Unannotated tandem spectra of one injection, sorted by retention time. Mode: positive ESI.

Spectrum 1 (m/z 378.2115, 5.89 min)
369.766 / 14
369.160 / 23
361.212 / 73
360.324 / 100
359.317 / 25
343.169 / 24
342.171 / 14
332.306 / 16
322.164 / 9
248.273 / 36
231.137 / 20
159.054 / 13
157.110 / 39
155.052 / 15
153.118 / 16
141.127 / 28
137.158 / 10
131.088 / 9
125.101 / 10
123.157 / 34
115.109 / 56
113.117 / 40
111.116 / 22
109.110 / 15
101.090 / 24
99.135 / 62
97.120 / 58
95.100 / 20

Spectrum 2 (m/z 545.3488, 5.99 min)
528.441 / 27
527.491 / 91
526.368 / 100
524.379 / 6
513.414 / 6
510.345 / 16
509.292 / 10
501.366 / 5
499.237 / 8
487.240 / 13
485.332 / 6
484.475 / 5
483.429 / 5
481.356 / 6
468.478 / 6
442.922 / 5
417.367 / 4
415.295 / 15
397.383 / 5
393.159 / 5
363.225 / 6
341.274 / 5
281.178 / 5
255.225 / 7
186.138 / 5
185.160 / 5
184.118 / 19
125.077 / 5

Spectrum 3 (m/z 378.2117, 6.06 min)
378.215 / 91
361.174 / 100
360.205 / 95
359.354 / 33
343.324 / 14
332.196 / 14
322.067 / 58
321.136 / 68
320.277 / 20
318.271 / 12
315.158 / 17
290.260 / 22
289.212 / 25
248.234 / 48
157.136 / 50
142.070 / 17
141.064 / 33
139.122 / 18
137.135 / 15
123.105 / 50
115.044 / 79
113.033 / 56
110.920 / 36
101.072 / 39
99.109 / 71
97.051 / 65
95.091 / 31
85.108 / 14

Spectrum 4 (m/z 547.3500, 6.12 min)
541.161 / 6
538.534 / 19
530.369 / 56
529.399 / 100
528.553 / 19
517.405 / 6
512.353 / 15
503.179 / 24
501.403 / 13
496.386 / 7
488.566 / 11
487.365 / 39
485.228 / 7
473.451 / 6
459.274 / 11
452.366 / 7
451.198 / 10
447.234 / 10
431.485 / 7
417.301 / 9
363.319 / 12
349.861 / 11
343.088 / 6
319.266 / 6
314.976 / 6
309.278 / 6
277.176 / 6
221.275 / 9

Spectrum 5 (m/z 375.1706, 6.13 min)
375.171 / 49
319.109 / 100
263.046 / 55

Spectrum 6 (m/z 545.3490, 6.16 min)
535.955 / 13
528.431 / 24
527.396 / 100
526.391 / 19
517.526 / 12
509.440 / 7
501.594 / 18
499.041 / 36
491.397 / 12
486.474 / 8
485.207 / 8
478.674 / 9
478.028 / 21
473.320 / 13
452.431 / 12
447.141 / 9
433.687 / 7
398.188 / 11
389.742 / 8
372.272 / 13
351.308 / 10
331.208 / 15
313.057 / 8
312.350 / 9
298.104 / 13
293.295 / 10
268.321 / 13
153.192 / 8

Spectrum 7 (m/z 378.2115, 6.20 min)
369.254 / 23
361.168 / 66
360.195 / 100
359.289 / 35
343.164 / 18
332.302 / 17
318.196 / 26
289.343 / 16
248.204 / 44
234.219 / 12
231.102 / 19
195.176 / 16
171.047 / 19
157.064 / 51
155.156 / 17
142.115 / 26
141.114 / 29
139.104 / 14
137.171 / 12
123.080 / 37
115.141 / 42
113.073 / 46
111.101 / 27
109.088 / 14
101.079 / 28
99.044 / 61
96.999 / 41
85.086 / 14

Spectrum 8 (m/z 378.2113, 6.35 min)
369.846 / 8
369.203 / 27
361.302 / 74
360.317 / 100
359.191 / 25
343.266 / 17
320.265 / 12
318.187 / 12
290.282 / 11
289.270 / 11
287.300 / 9
248.173 / 33
231.130 / 15
157.079 / 39
155.109 / 13
153.199 / 10
151.198 / 10
142.085 / 20
141.127 / 17
139.182 / 16
137.061 / 10
131.062 / 8
127.163 / 9
123.086 / 29
115.135 / 48
113.059 / 42
101.097 / 30
99.078 / 71

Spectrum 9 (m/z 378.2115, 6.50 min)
369.280 / 18
361.211 / 56
360.443 / 100
359.334 / 40
343.304 / 10
342.308 / 8
336.233 / 7
332.404 / 8
319.361 / 7
318.235 / 24
248.134 / 17
195.135 / 8
191.210 / 6
159.166 / 7
157.063 / 37
155.157 / 13
142.094 / 10
141.026 / 27
139.144 / 9
137.043 / 14
131.054 / 8
125.152 / 7
123.070 / 35
121.141 / 6
115.140 / 40
113.063 / 34
101.052 / 18
85.093 / 7

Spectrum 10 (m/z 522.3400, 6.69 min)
504.334 / 3
186.077 / 25
185.077 / 38
184.073 / 100
125.000 / 1
105.110 / 1
104.106 / 4

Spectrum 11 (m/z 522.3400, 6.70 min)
505.440 / 2
504.425 / 100
503.502 / 34
502.432 / 3
422.086 / 4
413.911 / 2
413.090 / 6
404.769 / 1
186.088 / 23
185.091 / 38
184.127 / 90
124.979 / 2

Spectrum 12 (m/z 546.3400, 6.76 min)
546.344 / 10
528.333 / 5
527.333 / 7
258.110 / 1
186.077 / 11
185.077 / 28
184.073 / 100
125.000 / 2
105.110 / 10
104.107 / 37

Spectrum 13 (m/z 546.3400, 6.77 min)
529.398 / 4
528.341 / 27
527.413 / 100
186.159 / 1
185.103 / 6
184.080 / 22

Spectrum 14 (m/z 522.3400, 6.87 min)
505.223 / 2
504.394 / 100
503.432 / 95
502.420 / 4
186.108 / 5
185.095 / 14
184.084 / 35
125.020 / 1

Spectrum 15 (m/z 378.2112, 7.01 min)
361.145 / 61
360.274 / 100
359.375 / 22
343.111 / 18
336.139 / 8
332.323 / 9
331.371 / 11
319.332 / 8
318.288 / 14
301.121 / 9
289.351 / 12
248.202 / 26
195.251 / 10
193.188 / 9
191.120 / 7
157.102 / 26
155.082 / 9
153.118 / 8
142.143 / 8
141.153 / 25
139.163 / 8
123.000 / 34
115.149 / 45
113.072 / 35
111.045 / 21
109.131 / 8
101.105 / 25
99.079 / 57

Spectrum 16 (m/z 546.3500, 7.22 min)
546.356 / 44
529.349 / 3
528.345 / 14
363.290 / 2
258.110 / 3
185.077 / 3
184.073 / 100
125.000 / 1
105.110 / 1
104.107 / 47

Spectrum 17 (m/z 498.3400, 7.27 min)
498.345 / 3
480.334 / 3
479.334 / 2
186.077 / 25
185.077 / 35
184.073 / 100
124.999 / 1
105.110 / 2
104.107 / 7

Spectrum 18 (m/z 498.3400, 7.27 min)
480.351 / 41
479.358 / 100
186.047 / 10
185.054 / 28
184.070 / 85
125.061 / 1
104.097 / 2

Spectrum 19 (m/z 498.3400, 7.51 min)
498.345 / 15
480.335 / 7
479.332 / 5
315.280 / 2
314.276 / 2
259.114 / 1
258.110 / 1
186.077 / 16
185.077 / 31
184.073 / 100
124.999 / 1
106.111 / 1
105.110 / 11
104.107 / 39

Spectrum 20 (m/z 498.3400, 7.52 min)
480.351 / 13
479.454 / 100
185.101 / 8
184.180 / 25

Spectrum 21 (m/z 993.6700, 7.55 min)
499.347 / 1
498.345 / 42
497.343 / 62
496.340 / 42
480.335 / 7
479.332 / 11
478.329 / 8
314.277 / 2
313.273 / 2
258.110 / 3
186.078 / 7
185.077 / 19
184.073 / 100
125.000 / 2
105.110 / 11
104.107 / 60

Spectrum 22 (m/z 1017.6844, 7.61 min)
999.862 / 1
958.810 / 3
679.511 / 8
625.541 / 49
536.421 / 7
522.423 / 100
520.471 / 2
519.515 / 2
510.425 / 8
504.404 / 11
497.045 / 3
496.405 / 93
478.406 / 16

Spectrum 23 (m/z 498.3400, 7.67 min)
498.346 / 11
480.335 / 7
479.331 / 3
315.281 / 2
314.277 / 2
258.109 / 2
186.078 / 24
185.077 / 35
184.073 / 100
125.000 / 2
106.110 / 1
105.110 / 14
104.107 / 43

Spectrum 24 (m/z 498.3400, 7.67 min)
480.373 / 69
479.410 / 100
478.456 / 3
186.039 / 4
185.072 / 12
184.095 / 32
105.100 / 3
104.115 / 7

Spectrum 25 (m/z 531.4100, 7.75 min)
513.394 / 12
512.392 / 14
348.338 / 1
258.110 / 1
186.077 / 17
185.077 / 31
184.073 / 100
105.110 / 12
104.107 / 46

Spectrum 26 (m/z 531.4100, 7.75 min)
513.428 / 33
512.508 / 100
511.675 / 2
186.158 / 1
185.087 / 8
184.089 / 23

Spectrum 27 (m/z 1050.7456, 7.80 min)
530.402 / 10
529.399 / 56
523.358 / 11
522.356 / 53
512.393 / 2
511.388 / 10
505.348 / 2
504.345 / 10
346.334 / 1
339.289 / 1
258.110 / 3
185.077 / 3
184.073 / 100
125.000 / 2
105.110 / 2
104.107 / 58

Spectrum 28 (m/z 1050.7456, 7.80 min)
1032.861 / 1
991.720 / 3
632.532 / 38
631.598 / 2
626.403 / 1
625.462 / 38
543.462 / 7
536.413 / 7
530.129 / 3
529.427 / 94
528.695 / 8
523.379 / 3
522.391 / 100
511.418 / 16
504.378 / 16

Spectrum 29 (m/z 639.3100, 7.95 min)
639.311 / 11
583.248 / 100
582.245 / 30
581.244 / 2
527.185 / 41
526.183 / 21
525.178 / 4
471.124 / 4
470.121 / 4
469.116 / 2
395.091 / 10
394.089 / 14
393.086 / 9
339.028 / 4
338.026 / 6
337.023 / 6
296.112 / 1
239.047 / 2
148.120 / 1
147.116 / 2

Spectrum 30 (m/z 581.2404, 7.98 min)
526.113 / 35
525.363 / 100
469.271 / 2

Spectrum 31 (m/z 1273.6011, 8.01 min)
638.031 / 2
637.359 / 100
581.308 / 39
525.234 / 13
469.156 / 2

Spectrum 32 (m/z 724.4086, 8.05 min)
707.626 / 100
706.554 / 87
692.720 / 24
690.734 / 39
689.465 / 64
680.326 / 27
675.583 / 60
664.627 / 55
650.565 / 35
647.662 / 33
638.636 / 41
617.808 / 23
609.368 / 25
594.438 / 45
592.695 / 42
581.590 / 27
574.477 / 25
565.290 / 25
549.489 / 38
538.356 / 24
492.267 / 29
480.779 / 24
451.309 / 35
421.415 / 26
411.119 / 49
405.427 / 34
365.295 / 39
251.155 / 30

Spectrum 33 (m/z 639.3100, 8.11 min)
639.311 / 15
583.248 / 100
582.246 / 26
581.254 / 1
527.186 / 31
526.184 / 15
525.174 / 3
471.123 / 3
470.122 / 2
395.091 / 7
394.089 / 8
393.086 / 4
339.029 / 3
338.027 / 3
337.023 / 3

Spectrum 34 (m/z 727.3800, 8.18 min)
727.383 / 42
670.335 / 13
669.330 / 100
651.443 / 1
643.902 / 1
614.275 / 3
613.268 / 34
557.207 / 3
369.182 / 8
237.108 / 2
123.042 / 1

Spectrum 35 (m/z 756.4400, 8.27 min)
756.438 / 12
698.417 / 3
669.330 / 100
655.468 / 3
613.268 / 48
557.207 / 7
469.078 / 3
465.387 / 3
369.179 / 9
324.977 / 3
311.294 / 3
286.760 / 3
276.236 / 3
133.086 / 7
129.966 / 2
113.060 / 3
104.107 / 4
93.923 / 2

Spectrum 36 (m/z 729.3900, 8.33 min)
711.397 / 11
685.378 / 2
671.389 / 100
670.387 / 76
669.463 / 19
667.478 / 2
655.561 / 3
653.482 / 2
641.349 / 2
631.368 / 3
629.473 / 1
615.493 / 2
599.395 / 6
597.479 / 2
571.187 / 2
541.369 / 2
539.460 / 2
483.337 / 2
455.260 / 2
439.343 / 2
427.260 / 2
383.110 / 2
379.300 / 2
369.276 / 2
367.274 / 2
295.179 / 2
267.175 / 2
253.114 / 2

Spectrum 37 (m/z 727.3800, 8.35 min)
727.382 / 42
694.503 / 3
689.960 / 2
669.329 / 100
613.268 / 37
531.371 / 2
523.331 / 2
485.906 / 2
369.182 / 5
279.701 / 2
259.944 / 3
249.175 / 2
228.772 / 3
140.877 / 3
137.057 / 3
120.942 / 2

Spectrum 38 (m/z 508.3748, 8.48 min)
508.380 / 82
497.161 / 1
491.357 / 5
490.400 / 25
489.460 / 9
473.291 / 4
472.450 / 2
471.562 / 2
463.422 / 2
450.329 / 3
449.316 / 10
448.305 / 6
447.320 / 3
445.335 / 3
431.392 / 6
415.216 / 2
408.214 / 1
407.166 / 2
393.044 / 1
378.371 / 2
320.365 / 1
307.289 / 2
199.017 / 2
184.071 / 9
155.111 / 2
125.159 / 2
123.133 / 2
104.101 / 100

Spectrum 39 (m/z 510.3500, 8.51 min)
510.355 / 22
494.096 / 2
493.373 / 31
492.383 / 100
491.517 / 6
475.360 / 23
474.338 / 3
466.483 / 2
465.433 / 1
452.358 / 2
451.449 / 3
450.347 / 4
449.381 / 2
447.284 / 2
396.292 / 1
379.326 / 2
352.193 / 1
335.138 / 1
297.149 / 12
280.222 / 1
279.153 / 13
263.201 / 2
251.218 / 3
198.206 / 1
195.162 / 1
184.010 / 24
175.078 / 2
105.079 / 9

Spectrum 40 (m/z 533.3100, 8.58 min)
524.775 / 22
522.090 / 4
516.360 / 17
515.418 / 100
514.527 / 13
501.348 / 7
498.312 / 6
497.510 / 21
496.584 / 4
489.368 / 6
487.500 / 5
483.492 / 5
475.419 / 9
473.338 / 22
471.457 / 5
465.462 / 5
456.396 / 3
445.228 / 14
435.418 / 5
421.416 / 8
419.393 / 5
417.395 / 6
403.216 / 13
389.364 / 6
358.940 / 4
343.229 / 4
279.240 / 4
123.073 / 3

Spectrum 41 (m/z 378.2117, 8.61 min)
308.986 / 34
279.134 / 37
259.262 / 32
256.886 / 30
252.798 / 34
195.790 / 36
141.091 / 53
134.886 / 34
115.076 / 47
99.044 / 100

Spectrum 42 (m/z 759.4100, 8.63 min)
725.259 / 1
701.357 / 37
661.438 / 1
595.145 / 1
450.406 / 1
401.208 / 100
371.197 / 6
345.142 / 2
315.134 / 1
301.156 / 4
300.064 / 1
297.125 / 1
284.266 / 57
283.263 / 84
281.055 / 1
252.263 / 1
245.094 / 9
241.063 / 5
195.100 / 2
189.033 / 1
184.073 / 15
181.084 / 2
177.112 / 3
149.045 / 2
137.058 / 1
134.089 / 2
133.086 / 11
123.041 / 2

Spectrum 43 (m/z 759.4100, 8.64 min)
742.594 / 17
741.614 / 32
740.934 / 3
702.181 / 2
701.365 / 100
415.344 / 1
284.275 / 4
283.261 / 16

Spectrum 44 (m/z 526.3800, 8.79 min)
526.385 / 17
508.367 / 4
470.122 / 4
338.131 / 1
283.263 / 6
211.098 / 1
199.133 / 4
186.077 / 27
185.077 / 40
184.073 / 100
171.864 / 1
133.085 / 1
104.106 / 3

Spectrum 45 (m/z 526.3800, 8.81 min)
509.435 / 8
508.420 / 100
507.450 / 52
506.456 / 4
470.276 / 2
283.252 / 1
186.071 / 21
185.073 / 39
184.094 / 92
125.000 / 2

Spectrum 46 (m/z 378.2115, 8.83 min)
361.255 / 80
360.270 / 100
359.442 / 11
343.232 / 18
342.325 / 9
333.398 / 8
327.246 / 8
318.323 / 24
290.353 / 13
248.174 / 23
207.218 / 7
206.211 / 7
195.235 / 16
193.088 / 9
179.141 / 24
171.120 / 7
157.112 / 32
151.180 / 8
141.147 / 22
131.163 / 9
125.087 / 10
123.141 / 25
115.104 / 32
113.087 / 25
111.143 / 21
101.036 / 26
99.056 / 53
97.053 / 31

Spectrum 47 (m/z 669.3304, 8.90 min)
669.331 / 43
613.268 / 94
557.206 / 57
501.143 / 4
383.198 / 4
369.182 / 100
353.187 / 3
339.172 / 3
327.135 / 2
313.119 / 32
297.125 / 2
295.109 / 1
283.109 / 12
257.057 / 1
245.093 / 8
241.062 / 1
239.046 / 1
231.077 / 1
227.046 / 3
189.031 / 3
181.026 / 18
175.015 / 1

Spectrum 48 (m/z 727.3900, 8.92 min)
718.237 / 19
710.574 / 46
709.486 / 92
708.579 / 37
669.430 / 78
667.443 / 55
639.411 / 28
597.298 / 100
569.441 / 19
553.427 / 17
497.331 / 31
481.256 / 17
479.370 / 19
441.169 / 18
425.400 / 25
423.328 / 25
411.199 / 21
409.164 / 22
407.313 / 18
383.267 / 24
367.008 / 18
365.374 / 22
351.247 / 27
325.237 / 19
311.205 / 18
309.201 / 29
295.174 / 19
237.147 / 24

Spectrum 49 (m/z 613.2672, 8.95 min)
613.268 / 38
557.206 / 82
501.143 / 9
383.198 / 2
369.182 / 28
353.187 / 2
327.135 / 3
313.119 / 100
297.124 / 3
283.109 / 12
257.056 / 2
245.093 / 9
241.062 / 2
239.047 / 2
227.047 / 5
195.099 / 1
189.031 / 5
181.083 / 1
181.026 / 7
175.015 / 2
123.041 / 2

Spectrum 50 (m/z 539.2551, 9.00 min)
530.179 / 3
522.251 / 7
521.404 / 26
520.391 / 7
503.442 / 3
493.329 / 4
483.191 / 100
481.155 / 7
479.314 / 8
478.464 / 2
451.316 / 4
425.317 / 2
409.315 / 8
381.190 / 2
351.328 / 3
339.199 / 2
325.195 / 2
295.197 / 3
287.187 / 3
253.086 / 21
251.093 / 2
237.126 / 2
231.057 / 34
174.987 / 16
159.067 / 48
144.123 / 3
141.019 / 2
131.079 / 5

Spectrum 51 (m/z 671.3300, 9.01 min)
654.542 / 96
653.520 / 100
639.415 / 2
635.480 / 1
615.321 / 46
614.324 / 36
613.362 / 5
611.362 / 1
610.654 / 1
609.528 / 2
593.477 / 2
565.512 / 1
559.302 / 2
558.262 / 2
541.382 / 2
483.316 / 1
459.306 / 1
415.387 / 2
371.199 / 3
370.238 / 2
369.222 / 3
284.265 / 18
283.269 / 44

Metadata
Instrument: LTQ Velos ETD
Study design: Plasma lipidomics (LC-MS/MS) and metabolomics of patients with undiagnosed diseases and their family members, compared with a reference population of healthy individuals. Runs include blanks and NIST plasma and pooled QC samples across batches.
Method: LC-MS/MS lipidomics, positive mode
Run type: pooled QC
Data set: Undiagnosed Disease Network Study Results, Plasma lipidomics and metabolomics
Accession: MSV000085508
